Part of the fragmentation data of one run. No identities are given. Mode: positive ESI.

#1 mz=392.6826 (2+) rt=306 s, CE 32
m/z | 629.292 | 601.293 | 500.244 | 486.272 | 392.682 | 384.170 | 371.203 | 369.679 | 335.672 | 335.169 | 312.167 | 267.108 | 249.098 | 241.130 | 239.151 | 187.108 | 156.077 | 112.087 | 110.071 | 88.039 | 72.081 | 70.066
abundance | 45 | 39 | 38 | 47 | 999 | 44 | 41 | 54 | 82 | 342 | 38 | 45 | 39 | 56 | 55 | 174 | 473 | 63 | 712 | 43 | 119 | 76

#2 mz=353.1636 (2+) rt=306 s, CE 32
m/z | 604.578 | 557.811 | 359.855 | 353.159 | 301.134 | 237.841 | 110.071 | 86.096 | 84.044 | 74.060 | 72.081 | 70.065
abundance | 290 | 310 | 295 | 999 | 377 | 303 | 745 | 416 | 410 | 316 | 340 | 513

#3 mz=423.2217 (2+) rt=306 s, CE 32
m/z | 616.281 | 615.269 | 599.238 | 598.237 | 582.214 | 405.686 | 399.709 | 397.174 | 230.157 | 229.154 | 183.084 | 182.082 | 129.066 | 110.072 | 88.040 | 87.055 | 86.096 | 84.044 | 72.081 | 71.069 | 70.065 | 70.029
abundance | 153 | 79 | 89 | 52 | 68 | 62 | 69 | 55 | 140 | 231 | 55 | 61 | 63 | 69 | 137 | 273 | 64 | 57 | 65 | 174 | 999 | 63

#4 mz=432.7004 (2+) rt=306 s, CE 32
m/z | 842.413 | 499.297 | 432.700 | 424.186 | 376.662 | 376.159 | 366.100 | 344.140 | 326.165 | 229.116 | 204.098 | 201.124 | 187.072 | 170.046 | 129.101 | 110.072 | 88.039 | 87.055 | 86.096 | 84.044 | 72.081 | 70.065
abundance | 24 | 39 | 999 | 62 | 33 | 162 | 46 | 25 | 25 | 35 | 87 | 146 | 68 | 32 | 28 | 163 | 25 | 69 | 46 | 46 | 77 | 96

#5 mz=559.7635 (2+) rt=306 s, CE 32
m/z | 669.335 | 559.765 | 551.255 | 532.271 | 520.267 | 520.016 | 519.768 | 491.737 | 491.235 | 482.727 | 482.226 | 450.197 | 426.714 | 214.118 | 186.124 | 156.077 | 141.102 | 129.103 | 110.072 | 86.096 | 84.081 | 84.045
abundance | 32 | 999 | 51 | 29 | 27 | 36 | 24 | 130 | 367 | 33 | 26 | 53 | 42 | 36 | 90 | 58 | 27 | 50 | 204 | 78 | 31 | 55

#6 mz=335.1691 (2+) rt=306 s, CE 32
m/z | 514.262 | 486.266 | 385.218 | 357.224 | 326.656 | 326.165 | 312.666 | 312.167 | 275.159 | 256.176 | 241.127 | 239.151 | 204.085 | 160.094 | 156.077 | 144.065 | 132.102 | 110.071 | 102.055 | 84.044 | 72.081 | 70.065
abundance | 158 | 128 | 82 | 77 | 53 | 64 | 55 | 190 | 48 | 83 | 78 | 244 | 53 | 48 | 598 | 87 | 93 | 999 | 54 | 47 | 331 | 76

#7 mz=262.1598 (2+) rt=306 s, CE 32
m/z | 376.224 | 331.199 | 253.155 | 248.900 | 244.149 | 230.644 | 230.154 | 222.142 | 221.639 | 212.633 | 208.143 | 207.641 | 199.130 | 198.635 | 190.128 | 189.630 | 174.618 | 157.100 | 133.106 | 132.102 | 86.097 | 84.081
abundance | 114 | 135 | 112 | 76 | 127 | 520 | 132 | 90 | 433 | 128 | 128 | 584 | 241 | 297 | 87 | 209 | 75 | 105 | 97 | 77 | 115 | 999

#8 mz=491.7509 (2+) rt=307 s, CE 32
m/z | 868.463 | 867.469 | 754.390 | 434.238 | 425.725 | 420.743 | 420.243 | 411.721 | 240.134 | 229.155 | 222.124 | 186.088 | 171.149 | 156.077 | 129.102 | 116.071 | 110.072 | 86.096 | 84.081 | 84.045 | 72.081 | 70.065
abundance | 69 | 165 | 58 | 133 | 58 | 44 | 136 | 49 | 109 | 59 | 50 | 47 | 77 | 72 | 461 | 999 | 95 | 148 | 254 | 64 | 175 | 187

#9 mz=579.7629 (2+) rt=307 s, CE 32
m/z | 754.343 | 697.318 | 593.606 | 593.277 | 571.290 | 558.268 | 557.767 | 549.258 | 548.764 | 484.233 | 230.114 | 195.077 | 147.076 | 146.096 | 129.102 | 120.081 | 110.097 | 110.072 | 101.071 | 86.096 | 84.081 | 84.045
abundance | 167 | 125 | 228 | 239 | 215 | 559 | 999 | 158 | 193 | 106 | 153 | 109 | 109 | 124 | 389 | 197 | 115 | 772 | 229 | 290 | 234 | 280

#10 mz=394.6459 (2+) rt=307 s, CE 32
m/z | 485.727 | 436.199 | 302.777 | 231.125 | 223.153 | 201.123 | 186.126 | 181.104 | 156.104 | 156.077 | 130.066 | 129.103 | 120.066 | 113.072 | 110.072 | 88.039 | 87.055 | 86.097 | 84.081 | 74.060 | 72.081 | 55.055
abundance | 121 | 176 | 123 | 97 | 78 | 353 | 112 | 90 | 74 | 135 | 429 | 140 | 352 | 93 | 999 | 257 | 86 | 336 | 173 | 174 | 229 | 78

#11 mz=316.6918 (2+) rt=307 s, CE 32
m/z | 330.627 | 308.704 | 303.123 | 302.058 | 299.104 | 204.064 | 174.648 | 153.040 | 152.057 | 86.096 | 84.081
abundance | 420 | 671 | 532 | 584 | 687 | 424 | 397 | 999 | 735 | 456 | 548

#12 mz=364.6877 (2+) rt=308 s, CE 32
m/z | 516.583 | 500.221 | 328.676 | 229.154 | 223.477 | 136.077 | 129.103 | 110.072 | 109.903 | 91.104 | 88.040 | 87.055 | 86.097 | 84.081 | 84.045 | 70.065 | 69.118 | 67.085 | 62.092
abundance | 118 | 175 | 101 | 170 | 108 | 138 | 147 | 130 | 111 | 107 | 171 | 185 | 143 | 290 | 114 | 999 | 90 | 107 | 99

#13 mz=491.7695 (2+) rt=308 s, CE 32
m/z | 868.481 | 867.471 | 754.383 | 491.769 | 434.738 | 434.239 | 425.722 | 420.741 | 420.240 | 411.727 | 240.134 | 229.155 | 222.124 | 195.113 | 186.088 | 152.144 | 129.102 | 116.071 | 86.096 | 84.081 | 84.044 | 70.065
abundance | 60 | 160 | 59 | 365 | 41 | 92 | 60 | 45 | 156 | 47 | 112 | 60 | 46 | 42 | 39 | 37 | 449 | 999 | 146 | 217 | 44 | 179

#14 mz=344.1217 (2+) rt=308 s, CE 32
m/z | 483.147 | 368.120 | 321.621 | 321.119 | 312.611 | 312.115 | 305.598 | 303.602 | 296.593 | 282.592 | 253.093 | 236.067 | 235.084 | 206.093 | 188.071 | 185.056 | 170.059 | 159.092 | 130.065 | 118.087 | 110.071 | 88.039
abundance | 132 | 187 | 152 | 486 | 153 | 213 | 250 | 143 | 135 | 177 | 490 | 109 | 130 | 170 | 589 | 196 | 170 | 617 | 999 | 108 | 971 | 846

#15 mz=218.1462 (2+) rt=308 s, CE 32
m/z | 218.144 | 206.982 | 205.013 | 204.017 | 190.025 | 189.991 | 187.976 | 187.150 | 186.005 | 183.913 | 172.985 | 160.606 | 160.105 | 153.097 | 147.114 | 146.107 | 139.099 | 138.110 | 138.090 | 130.086 | 85.028 | 84.081
abundance | 253 | 108 | 381 | 104 | 87 | 110 | 113 | 80 | 85 | 263 | 82 | 169 | 999 | 164 | 100 | 407 | 244 | 189 | 134 | 110 | 133 | 324

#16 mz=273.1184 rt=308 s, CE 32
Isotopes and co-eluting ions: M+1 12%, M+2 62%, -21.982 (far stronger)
m/z | 273.119 | 258.900 | 248.916 | 240.891 | 230.906 | 227.071 | 218.869 | 216.103 | 202.912 | 184.900 | 164.898 | 160.037 | 84.080
abundance | 999 | 129 | 19 | 27 | 34 | 12 | 26 | 13 | 99 | 11 | 13 | 15 | 18

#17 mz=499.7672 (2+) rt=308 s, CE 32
m/z | 756.368 | 644.288 | 643.279 | 628.301 | 611.792 | 499.761 | 494.233 | 428.238 | 271.147 | 254.124 | 240.135 | 225.099 | 147.113 | 130.086 | 129.102 | 116.071 | 110.071 | 88.039 | 86.096 | 84.081 | 84.044 | 70.066
abundance | 158 | 150 | 522 | 247 | 90 | 158 | 88 | 92 | 134 | 141 | 93 | 223 | 111 | 107 | 395 | 612 | 557 | 104 | 999 | 361 | 241 | 122

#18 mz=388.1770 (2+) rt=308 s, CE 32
m/z | 761.740 | 727.579 | 601.534 | 600.251 | 279.330 | 227.059 | 183.077 | 132.101 | 129.102 | 110.071 | 88.039 | 86.096 | 84.081 | 84.044 | 70.065 | 57.809
abundance | 99 | 94 | 127 | 107 | 96 | 109 | 111 | 276 | 461 | 382 | 281 | 999 | 287 | 269 | 184 | 99

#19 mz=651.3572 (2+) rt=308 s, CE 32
m/z | 759.867 | 755.851 | 755.600 | 755.344 | 751.107 | 647.523 | 647.314 | 259.092 | 231.097 | 213.161 | 203.103 | 195.083 | 185.165 | 147.076 | 140.070 | 136.076 | 131.117 | 130.050 | 129.102 | 110.071 | 102.055 | 101.071
abundance | 183 | 290 | 429 | 317 | 135 | 157 | 130 | 129 | 218 | 314 | 196 | 141 | 999 | 259 | 247 | 288 | 151 | 253 | 465 | 708 | 326 | 344

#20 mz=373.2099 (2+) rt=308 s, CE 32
m/z | 705.787 | 307.166 | 302.779 | 268.521 | 255.170 | 230.137 | 197.163 | 156.076 | 129.103 | 110.071 | 98.097 | 85.160 | 84.081 | 84.045
abundance | 186 | 261 | 179 | 201 | 238 | 261 | 257 | 489 | 366 | 999 | 383 | 157 | 480 | 385

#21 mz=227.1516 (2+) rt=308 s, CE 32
m/z | 385.723 | 247.013 | 231.001 | 228.998 | 213.920 | 212.955 | 210.991 | 209.031 | 203.939 | 201.924 | 192.979 | 186.936 | 185.927 | 183.912 | 168.925 | 159.012 | 131.267 | 127.122 | 90.977 | 84.960 | 84.081 | 66.692
abundance | 62 | 98 | 79 | 999 | 81 | 114 | 162 | 56 | 202 | 131 | 98 | 91 | 120 | 375 | 124 | 90 | 68 | 82 | 93 | 112 | 137 | 57

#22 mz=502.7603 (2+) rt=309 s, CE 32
m/z | 890.458 | 889.453 | 862.465 | 861.452 | 765.382 | 748.375 | 665.332 | 650.315 | 502.760 | 445.722 | 445.229 | 431.733 | 431.233 | 240.136 | 129.102 | 116.071 | 110.071 | 86.096 | 84.081 | 84.044 | 72.081 | 70.065
abundance | 31 | 63 | 32 | 90 | 43 | 41 | 35 | 37 | 999 | 52 | 148 | 33 | 135 | 37 | 225 | 388 | 106 | 116 | 100 | 51 | 39 | 118

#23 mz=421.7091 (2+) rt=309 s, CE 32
m/z | 614.274 | 399.231 | 361.200 | 360.864 | 346.532 | 346.204 | 240.097 | 229.158 | 213.122 | 212.064 | 197.104 | 182.081 | 129.103 | 129.066 | 116.072 | 110.071 | 88.039 | 87.055 | 86.096 | 84.081 | 84.045 | 70.065
abundance | 248 | 277 | 190 | 197 | 104 | 144 | 124 | 339 | 190 | 124 | 87 | 167 | 289 | 102 | 153 | 349 | 171 | 276 | 97 | 301 | 305 | 999

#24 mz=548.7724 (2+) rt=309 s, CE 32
m/z | 707.832 | 596.286 | 548.772 | 253.092 | 237.126 | 209.138 | 201.123 | 186.124 | 185.165 | 156.076 | 147.076 | 136.075 | 130.050 | 129.102 | 110.071 | 102.054 | 101.071 | 88.039 | 87.055 | 86.096 | 84.081 | 84.044
abundance | 117 | 68 | 111 | 68 | 154 | 73 | 337 | 70 | 91 | 110 | 89 | 232 | 85 | 234 | 999 | 70 | 121 | 71 | 77 | 371 | 217 | 318

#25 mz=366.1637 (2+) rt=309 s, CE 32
m/z | 542.261 | 434.207 | 433.204 | 416.181 | 415.195 | 271.128 | 253.118 | 241.130 | 235.108 | 207.114 | 154.050 | 148.060 | 136.040 | 130.050 | 126.056 | 112.087 | 108.044 | 102.055 | 98.096 | 84.044 | 72.081 | 70.065
abundance | 349 | 131 | 974 | 134 | 202 | 141 | 132 | 136 | 440 | 258 | 999 | 244 | 149 | 291 | 152 | 280 | 135 | 599 | 158 | 924 | 574 | 313

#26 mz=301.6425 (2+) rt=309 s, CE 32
m/z | 413.214 | 304.162 | 287.135 | 286.151 | 274.627 | 260.630 | 235.108 | 207.113 | 181.133 | 175.119 | 158.118 | 154.050 | 148.060 | 130.050 | 112.087 | 108.045 | 102.055 | 85.028 | 84.045 | 82.065 | 72.081 | 70.065
abundance | 630 | 999 | 206 | 256 | 233 | 277 | 397 | 336 | 150 | 155 | 237 | 741 | 174 | 178 | 191 | 145 | 364 | 218 | 914 | 183 | 372 | 355

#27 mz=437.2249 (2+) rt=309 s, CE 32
m/z | 556.320 | 415.731 | 415.229 | 393.718 | 393.217 | 358.687 | 351.697 | 337.180 | 336.674 | 287.177 | 230.636 | 222.656 | 213.088 | 185.092 | 128.072 | 115.087 | 112.087 | 110.071 | 102.055 | 86.096 | 84.044 | 70.065
abundance | 51 | 190 | 518 | 275 | 999 | 86 | 73 | 108 | 464 | 117 | 79 | 92 | 69 | 177 | 65 | 62 | 85 | 75 | 81 | 74 | 130 | 155

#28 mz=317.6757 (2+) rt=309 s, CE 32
m/z | 481.329 | 350.237 | 317.675 | 308.672 | 299.197 | 299.104 | 295.175 | 294.673 | 268.152 | 245.149 | 226.633 | 203.627 | 200.154 | 191.148 | 156.076 | 153.040 | 136.014 | 130.050 | 110.071 | 85.028 | 84.081 | 84.044
abundance | 70 | 97 | 999 | 123 | 70 | 66 | 112 | 278 | 72 | 69 | 84 | 175 | 81 | 66 | 190 | 434 | 64 | 359 | 233 | 61 | 87 | 145

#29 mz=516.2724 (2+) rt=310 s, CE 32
m/z | 544.346 | 507.767 | 507.267 | 471.169 | 431.261 | 332.192 | 261.155 | 259.092 | 241.080 | 226.119 | 213.086 | 212.103 | 185.092 | 184.108 | 147.113 | 140.070 | 129.102 | 102.055 | 86.097 | 84.081 | 84.044 | 72.081
abundance | 158 | 413 | 999 | 196 | 237 | 468 | 285 | 185 | 161 | 170 | 162 | 163 | 179 | 169 | 219 | 288 | 593 | 367 | 206 | 278 | 346 | 171

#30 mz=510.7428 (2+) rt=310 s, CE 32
m/z | 714.366 | 645.349 | 510.744 | 501.742 | 499.911 | 499.592 | 467.228 | 462.215 | 460.281 | 453.213 | 439.213 | 396.670 | 263.150 | 164.082 | 136.087 | 132.076 | 129.102 | 110.072 | 88.039 | 87.055 | 84.081 | 84.044
abundance | 98 | 205 | 999 | 114 | 95 | 88 | 193 | 175 | 69 | 75 | 128 | 97 | 134 | 200 | 150 | 85 | 140 | 195 | 80 | 93 | 145 | 144

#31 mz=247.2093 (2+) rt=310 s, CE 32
m/z | 436.351 | 365.281 | 348.252 | 239.198 | 238.696 | 210.166 | 201.124 | 188.100 | 187.097 | 145.105 | 144.104 | 132.102 | 130.113 | 112.112 | 86.069 | 86.032 | 85.065 | 85.028 | 84.081 | 61.084 | 60.081 | 58.065
abundance | 16 | 54 | 15 | 46 | 167 | 24 | 13 | 321 | 116 | 33 | 24 | 20 | 15 | 50 | 19 | 463 | 26 | 999 | 36 | 34 | 113 | 36

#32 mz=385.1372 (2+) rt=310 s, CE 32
m/z | 407.164 | 363.647 | 363.142 | 354.139 | 345.134 | 298.627 | 289.616 | 275.620 | 259.601 | 234.099 | 225.095 | 212.580 | 204.085 | 203.574 | 189.084 | 185.103 | 110.072 | 102.056 | 84.081 | 84.045 | 72.081 | 70.066
abundance | 165 | 167 | 635 | 227 | 237 | 193 | 518 | 148 | 119 | 999 | 870 | 188 | 192 | 407 | 163 | 161 | 322 | 158 | 199 | 314 | 163 | 255

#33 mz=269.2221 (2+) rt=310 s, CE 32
m/z | 409.305 | 326.356 | 269.222 | 261.206 | 260.709 | 260.658 | 260.210 | 251.701 | 251.197 | 237.080 | 210.085 | 210.045 | 132.775 | 129.139 | 112.112 | 99.080 | 98.096 | 92.890 | 84.080 | 81.070 | 69.487 | 58.065
abundance | 174 | 134 | 999 | 143 | 759 | 285 | 344 | 264 | 259 | 165 | 220 | 185 | 120 | 223 | 573 | 301 | 143 | 133 | 531 | 265 | 130 | 238

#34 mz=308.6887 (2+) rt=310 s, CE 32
m/z | 387.182 | 386.179 | 308.687 | 300.183 | 299.686 | 290.678 | 273.139 | 272.136 | 262.895 | 256.113 | 255.112 | 248.094 | 236.882 | 229.155 | 218.869 | 208.883 | 110.072 | 88.040 | 86.097 | 84.081 | 71.068 | 70.065
abundance | 413 | 263 | 103 | 189 | 345 | 96 | 79 | 87 | 108 | 76 | 110 | 63 | 75 | 77 | 127 | 98 | 86 | 70 | 90 | 450 | 137 | 999

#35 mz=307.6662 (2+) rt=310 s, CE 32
m/z | 510.269 | 387.182 | 386.178 | 369.157 | 358.182 | 341.156 | 299.150 | 284.665 | 276.150 | 272.135 | 271.152 | 255.108 | 247.089 | 229.154 | 228.122 | 219.608 | 201.088 | 195.078 | 88.040 | 86.096 | 71.069 | 70.065
abundance | 40 | 109 | 633 | 32 | 92 | 26 | 32 | 35 | 28 | 165 | 33 | 176 | 150 | 113 | 29 | 53 | 25 | 27 | 96 | 43 | 31 | 999

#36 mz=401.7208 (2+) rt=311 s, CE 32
m/z | 558.595 | 401.718 | 358.804 | 303.583 | 302.765 | 270.234 | 202.105 | 187.143 | 140.266 | 129.102 | 119.923 | 111.306 | 110.071 | 86.096 | 84.081 | 84.045 | 72.916 | 70.065 | 62.440
abundance | 340 | 365 | 284 | 318 | 343 | 298 | 300 | 414 | 300 | 680 | 283 | 280 | 999 | 604 | 783 | 458 | 297 | 547 | 258

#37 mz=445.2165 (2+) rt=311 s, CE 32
m/z | 442.513 | 436.234 | 355.160 | 260.195 | 240.137 | 156.077 | 129.102 | 110.071 | 103.021 | 100.930 | 86.096 | 84.081 | 84.044 | 74.857 | 72.081 | 70.065
abundance | 168 | 193 | 208 | 169 | 203 | 214 | 727 | 999 | 148 | 184 | 500 | 529 | 392 | 153 | 754 | 178

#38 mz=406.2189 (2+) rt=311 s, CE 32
m/z | 584.320 | 583.319 | 468.295 | 437.214 | 409.220 | 406.218 | 348.707 | 284.172 | 266.161 | 229.118 | 202.127 | 201.123 | 183.113 | 156.102 | 156.076 | 147.113 | 141.102 | 129.103 | 110.071 | 88.039 | 86.096 | 84.081
abundance | 64 | 269 | 50 | 55 | 39 | 138 | 73 | 113 | 79 | 105 | 68 | 999 | 76 | 73 | 80 | 55 | 83 | 57 | 459 | 60 | 370 | 45

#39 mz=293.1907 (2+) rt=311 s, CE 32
m/z | 402.211 | 324.217 | 303.199 | 302.793 | 302.197 | 293.191 | 248.898 | 203.111 | 202.107 | 193.641 | 193.138 | 182.081 | 162.077 | 145.050 | 136.076 | 123.117 | 102.091 | 95.086 | 86.096 | 84.080 | 81.070 | 62.060
abundance | 120 | 35 | 42 | 33 | 268 | 999 | 38 | 60 | 602 | 130 | 589 | 42 | 50 | 199 | 32 | 420 | 651 | 33 | 42 | 51 | 92 | 93

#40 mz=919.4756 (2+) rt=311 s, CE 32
m/z | 1511.720 | 1510.721 | 919.481 | 911.464 | 910.971 | 910.476 | 812.427 | 756.849 | 756.360 | 755.870 | 747.356 | 675.381 | 332.195 | 310.213 | 295.140 | 261.155 | 216.098 | 215.139 | 197.129 | 187.144 | 142.123 | 129.102
abundance | 32 | 50 | 999 | 30 | 53 | 39 | 58 | 36 | 130 | 202 | 31 | 26 | 43 | 34 | 34 | 43 | 38 | 72 | 83 | 75 | 26 | 91

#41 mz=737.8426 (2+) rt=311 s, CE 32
m/z | 947.494 | 869.094 | 819.442 | 716.340 | 715.850 | 706.841 | 694.362 | 691.340 | 622.808 | 610.297 | 609.822 | 576.307 | 552.790 | 552.295 | 477.246 | 385.138 | 355.164 | 213.087 | 185.092 | 129.102 | 110.072 | 102.054
abundance | 40 | 30 | 42 | 502 | 999 | 30 | 170 | 75 | 28 | 29 | 43 | 75 | 28 | 65 | 41 | 47 | 30 | 83 | 160 | 98 | 88 | 30

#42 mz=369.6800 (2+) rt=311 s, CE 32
m/z | 531.287 | 418.204 | 403.233 | 348.187 | 347.685 | 318.159 | 292.139 | 291.643 | 291.143 | 290.145 | 288.204 | 175.119 | 164.082 | 136.087 | 112.087 | 110.071 | 109.076 | 95.061 | 86.096 | 84.044 | 81.045 | 70.065
abundance | 102 | 92 | 40 | 276 | 999 | 61 | 40 | 101 | 615 | 38 | 73 | 146 | 212 | 614 | 53 | 193 | 49 | 314 | 76 | 51 | 41 | 82

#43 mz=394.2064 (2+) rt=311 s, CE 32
m/z | 560.297 | 559.473 | 559.296 | 502.272 | 460.223 | 334.112 | 229.118 | 202.128 | 201.123 | 201.080 | 183.113 | 156.102 | 141.102 | 129.103 | 120.081 | 112.088 | 110.072 | 88.039 | 86.096 | 84.081 | 84.045 | 70.065
abundance | 78 | 44 | 413 | 52 | 124 | 31 | 108 | 67 | 999 | 53 | 70 | 49 | 71 | 78 | 31 | 30 | 76 | 94 | 311 | 65 | 106 | 72

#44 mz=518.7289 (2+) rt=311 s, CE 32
m/z | 643.277 | 518.737 | 510.241 | 509.727 | 509.234 | 501.215 | 468.197 | 452.189 | 347.143 | 225.097 | 201.124 | 187.143 | 129.102 | 116.071 | 110.071 | 101.071 | 87.055 | 86.096 | 84.081 | 84.045 | 83.060 | 72.081
abundance | 127 | 590 | 154 | 253 | 109 | 108 | 104 | 132 | 174 | 139 | 139 | 103 | 999 | 277 | 988 | 164 | 149 | 668 | 686 | 450 | 114 | 129

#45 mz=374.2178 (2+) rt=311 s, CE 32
m/z | 156.077 | 129.103 | 125.668 | 116.072 | 110.071 | 102.670 | 86.096 | 84.081 | 84.045 | 70.065 | 63.990 | 60.044
abundance | 436 | 504 | 131 | 171 | 999 | 129 | 260 | 677 | 456 | 754 | 112 | 161

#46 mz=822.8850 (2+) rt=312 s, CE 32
m/z | 824.419 | 818.374 | 798.651 | 784.372 | 779.279 | 766.868 | 406.134 | 388.115 | 332.196 | 330.150 | 231.100 | 213.158 | 185.165 | 172.658 | 140.674 | 129.103
abundance | 487 | 141 | 181 | 264 | 117 | 120 | 999 | 128 | 113 | 87 | 89 | 87 | 192 | 88 | 71 | 256

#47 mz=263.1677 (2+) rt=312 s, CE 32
m/z | 448.668 | 302.780 | 289.134 | 248.896 | 217.097 | 208.884 | 189.103 | 116.073 | 84.080 | 70.066 | 70.029
abundance | 477 | 502 | 453 | 716 | 628 | 557 | 611 | 489 | 999 | 412 | 448

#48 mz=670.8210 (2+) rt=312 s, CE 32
m/z | 907.907 | 907.438 | 858.897 | 852.353 | 666.816 | 656.964 | 605.292 | 570.256 | 295.139 | 216.098 | 195.081 | 185.094 | 157.098 | 156.078 | 154.087 | 148.829 | 147.077 | 129.102 | 129.067 | 110.071 | 102.055 | 101.071
abundance | 144 | 210 | 133 | 128 | 112 | 129 | 226 | 259 | 112 | 146 | 120 | 123 | 112 | 117 | 172 | 112 | 111 | 611 | 165 | 999 | 157 | 323

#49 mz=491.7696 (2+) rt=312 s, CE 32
m/z | 868.473 | 867.471 | 754.378 | 491.770 | 434.737 | 434.238 | 425.729 | 420.737 | 420.240 | 411.732 | 240.136 | 229.155 | 222.124 | 195.113 | 186.089 | 152.142 | 129.102 | 116.071 | 86.096 | 84.081 | 84.045 | 70.065
abundance | 68 | 178 | 66 | 423 | 49 | 134 | 63 | 59 | 157 | 58 | 111 | 67 | 48 | 41 | 44 | 45 | 467 | 999 | 153 | 223 | 47 | 179

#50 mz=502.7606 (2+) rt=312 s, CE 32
m/z | 889.431 | 861.439 | 765.380 | 650.322 | 502.760 | 445.726 | 445.226 | 431.730 | 431.227 | 260.197 | 240.135 | 215.140 | 187.145 | 129.102 | 116.071 | 110.071 | 102.055 | 101.071 | 86.096 | 84.081 | 84.044 | 70.065
abundance | 44 | 67 | 51 | 40 | 999 | 45 | 142 | 37 | 119 | 95 | 68 | 65 | 69 | 467 | 351 | 155 | 39 | 55 | 362 | 210 | 67 | 250

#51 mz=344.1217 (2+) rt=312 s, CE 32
m/z | 266.171 | 201.125 | 136.210 | 130.065 | 129.180 | 129.102 | 112.515 | 110.072 | 88.039 | 86.096 | 84.081 | 62.604
abundance | 420 | 999 | 430 | 498 | 408 | 728 | 481 | 735 | 596 | 655 | 626 | 390

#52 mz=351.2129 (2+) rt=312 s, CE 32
m/z | 459.292 | 360.224 | 324.191 | 261.156 | 244.129 | 243.141 | 230.149 | 226.119 | 225.125 | 215.139 | 209.092 | 199.144 | 197.128 | 171.150 | 147.113 | 130.087 | 129.102 | 102.055 | 86.096 | 84.081 | 84.044 | 72.081
abundance | 271 | 416 | 107 | 530 | 140 | 72 | 163 | 153 | 101 | 242 | 118 | 70 | 453 | 138 | 244 | 112 | 419 | 95 | 322 | 163 | 162 | 999

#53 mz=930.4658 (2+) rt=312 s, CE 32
m/z | 1533.671 | 1532.668 | 930.453 | 922.442 | 921.945 | 921.451 | 866.907 | 866.414 | 767.841 | 767.350 | 766.860 | 758.345 | 757.865 | 694.293 | 693.286 | 332.192 | 310.212 | 215.139 | 197.128 | 187.144 | 142.122 | 129.102
abundance | 39 | 61 | 999 | 30 | 43 | 34 | 18 | 24 | 19 | 60 | 98 | 28 | 16 | 17 | 21 | 19 | 18 | 54 | 55 | 63 | 23 | 31

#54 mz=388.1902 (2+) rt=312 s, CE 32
m/z | 404.264 | 366.699 | 366.195 | 357.194 | 344.676 | 308.682 | 295.674 | 276.167 | 185.107 | 170.060 | 168.080 | 159.091 | 158.095 | 144.080 | 143.045 | 132.081 | 130.066 | 129.102 | 114.056 | 110.071 | 84.081 | 70.065
abundance | 248 | 304 | 999 | 75 | 75 | 135 | 157 | 198 | 99 | 75 | 72 | 199 | 123 | 82 | 68 | 65 | 234 | 81 | 83 | 124 | 211 | 151

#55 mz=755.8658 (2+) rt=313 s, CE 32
m/z | 812.433 | 755.869 | 747.352 | 746.866 | 691.816 | 682.815 | 675.381 | 332.195 | 295.141 | 261.156 | 258.107 | 241.081 | 240.090 | 226.120 | 216.098 | 209.092 | 185.092 | 157.097 | 147.113 | 129.102 | 110.071 | 105.066
abundance | 19 | 999 | 62 | 57 | 22 | 23 | 19 | 38 | 31 | 47 | 24 | 20 | 19 | 25 | 41 | 21 | 19 | 38 | 27 | 124 | 87 | 27

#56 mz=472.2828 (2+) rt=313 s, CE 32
m/z | 467.216 | 466.970 | 462.730 | 216.098 | 197.130 | 187.143 | 169.133 | 147.113 | 143.118 | 130.086 | 129.102 | 129.069 | 110.071 | 105.066 | 102.055 | 101.071 | 87.100 | 86.096 | 84.081 | 84.044 | 70.065 | 69.070
abundance | 70 | 50 | 76 | 54 | 68 | 84 | 56 | 86 | 68 | 80 | 405 | 45 | 373 | 72 | 58 | 77 | 57 | 999 | 457 | 215 | 333 | 80

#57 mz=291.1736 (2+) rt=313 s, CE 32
m/z | 469.261 | 468.256 | 397.222 | 380.197 | 379.208 | 337.162 | 319.152 | 291.178 | 270.163 | 269.161 | 251.153 | 249.098 | 248.114 | 223.155 | 221.102 | 218.870 | 185.128 | 157.134 | 156.078 | 110.071 | 87.100 | 86.096
abundance | 43 | 213 | 35 | 97 | 44 | 86 | 34 | 52 | 34 | 306 | 62 | 100 | 55 | 37 | 62 | 40 | 65 | 140 | 54 | 419 | 32 | 999

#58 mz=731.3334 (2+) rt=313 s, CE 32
m/z | 860.768 | 722.834 | 722.334 | 713.346 | 704.325 | 687.332 | 671.316 | 472.209 | 454.191 | 343.163 | 325.154 | 260.198 | 242.113 | 240.137 | 201.123 | 185.166 | 156.077 | 131.082 | 129.102 | 110.097 | 110.071 | 101.071
abundance | 186 | 289 | 545 | 468 | 294 | 622 | 334 | 194 | 209 | 228 | 191 | 209 | 741 | 190 | 341 | 217 | 221 | 634 | 999 | 191 | 906 | 238

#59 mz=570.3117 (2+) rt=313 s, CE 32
m/z | 771.450 | 570.312 | 561.809 | 561.308 | 539.297 | 538.797 | 506.293 | 505.792 | 498.576 | 442.282 | 278.150 | 240.136 | 193.097 | 187.145 | 150.092 | 129.102 | 116.071 | 110.071 | 101.071 | 86.097 | 84.081 | 84.045
abundance | 71 | 999 | 105 | 173 | 38 | 73 | 242 | 525 | 38 | 80 | 35 | 32 | 32 | 105 | 34 | 295 | 97 | 136 | 52 | 114 | 194 | 83

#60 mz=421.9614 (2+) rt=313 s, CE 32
m/z | 399.739 | 399.234 | 302.830 | 302.760 | 213.124 | 187.110 | 157.104 | 129.103 | 116.071 | 110.071 | 86.097 | 84.081 | 84.045 | 70.066 | 60.856
abundance | 165 | 412 | 127 | 191 | 155 | 187 | 119 | 369 | 196 | 999 | 370 | 396 | 245 | 324 | 102

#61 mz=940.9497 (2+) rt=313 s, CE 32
m/z | 1048.491 | 1020.500 | 933.433 | 932.931 | 932.435 | 931.963 | 931.517 | 923.433 | 919.930 | 919.433 | 877.900 | 877.401 | 869.387 | 868.890 | 868.402 | 859.878 | 855.385 | 834.409 | 820.395 | 819.882 | 763.408 | 689.299
abundance | 90 | 114 | 107 | 405 | 372 | 76 | 86 | 93 | 99 | 141 | 628 | 999 | 363 | 684 | 131 | 68 | 70 | 112 | 91 | 65 | 131 | 65

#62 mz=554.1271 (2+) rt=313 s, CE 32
m/z | 682.383 | 681.885 | 540.275 | 539.965 | 539.636 | 534.290 | 533.961 | 533.634 | 369.175 | 267.106 | 255.134 | 227.139 | 209.128 | 201.123 | 156.077 | 129.136 | 129.102 | 114.055 | 112.112 | 110.071 | 86.096 | 84.081
abundance | 109 | 182 | 113 | 708 | 999 | 64 | 177 | 99 | 69 | 65 | 121 | 589 | 119 | 116 | 429 | 63 | 330 | 94 | 299 | 837 | 225 | 196

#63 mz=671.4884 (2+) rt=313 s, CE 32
m/z | 663.286 | 662.288 | 654.268 | 645.243 | 636.255 | 570.244 | 313.149 | 302.774 | 221.103 | 216.098 | 215.617 | 201.124 | 195.082 | 185.164 | 167.087 | 156.077 | 147.079 | 130.049 | 129.103 | 110.072 | 102.054 | 101.071
abundance | 144 | 107 | 153 | 105 | 70 | 194 | 69 | 78 | 89 | 98 | 92 | 82 | 71 | 93 | 88 | 83 | 139 | 111 | 809 | 999 | 74 | 193

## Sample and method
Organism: Homo sapiens
Mass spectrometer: Thermo Q Exactive HF-X Orbitrap
Birth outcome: Live birth
Material: seminal plasma
Clinical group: normal semen quality
Sample: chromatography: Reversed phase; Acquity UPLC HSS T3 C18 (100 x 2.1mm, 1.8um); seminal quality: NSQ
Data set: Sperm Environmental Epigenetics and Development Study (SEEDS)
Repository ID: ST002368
